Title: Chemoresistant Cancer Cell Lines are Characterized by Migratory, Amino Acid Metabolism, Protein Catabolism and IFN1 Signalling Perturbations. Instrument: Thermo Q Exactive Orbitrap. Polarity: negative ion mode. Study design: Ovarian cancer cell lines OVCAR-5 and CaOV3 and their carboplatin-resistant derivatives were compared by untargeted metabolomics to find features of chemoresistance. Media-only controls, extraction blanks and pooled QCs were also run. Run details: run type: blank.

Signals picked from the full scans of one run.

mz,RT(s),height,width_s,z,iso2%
110.0246,319,1.2e5,9,-,-
253.2170,319,1.2e5,15,-,-
205.8162,320,4.1e5,46,-,-
203.8187,320,3.0e5,15,-,-
528.4566,320,1.3e5,11,-,-
189.8370,320,1.3e5,12,-,-
467.6604,320,1.1e5,6,-,-
396.6928,321,1.5e5,16,-,-
471.6343,321,1.3e5,6,-,-
180.9176,322,1.6e5,16,-,-
221.1540,322,1.5e5,25,-,-
184.9676,323,1.5e5,29,-,-
195.8717,323,1.4e5,8,-,-
135.9708,323,1.1e5,10,-,-
228.8291,324,1.5e5,8,-,-
260.7961,324,1.4e5,7,-,-
130.0921,325,1.3e5,22,-,-
105.9315,325,1.3e5,8,-,-
320.7616,325,1.2e5,13,-,-
453.3349,326,1.3e5,13,-,-
96.9695,327,7.1e5,98,-,-
281.2485,327,1.5e5,24,-,-
481.6281,327,1.5e5,11,-,-
219.8636,327,3.8e5,20,-,-
206.0465,327,1.6e5,19,-,-
309.1732,327,1.4e5,14,-,-
413.6902,327,1.3e5,9,-,-
562.5651,327,1.2e5,13,-,-
204.8977,328,1.9e5,18,-,-
183.1384,328,1.3e5,22,-,-
187.8749,329,1.9e5,8,-,-
212.8446,329,1.8e5,88,-,-
394.7205,329,1.8e5,38,-,-
235.1696,329,1.7e5,15,-,-
123.8967,329,1.7e5,6,-,-
213.8381,329,1.4e5,7,-,-
188.8694,329,1.3e5,11,-,-
130.9309,330,3.0e5,13,-,-
200.1289,330,2.3e5,23,-,-
483.6261,330,1.6e5,11,-,-
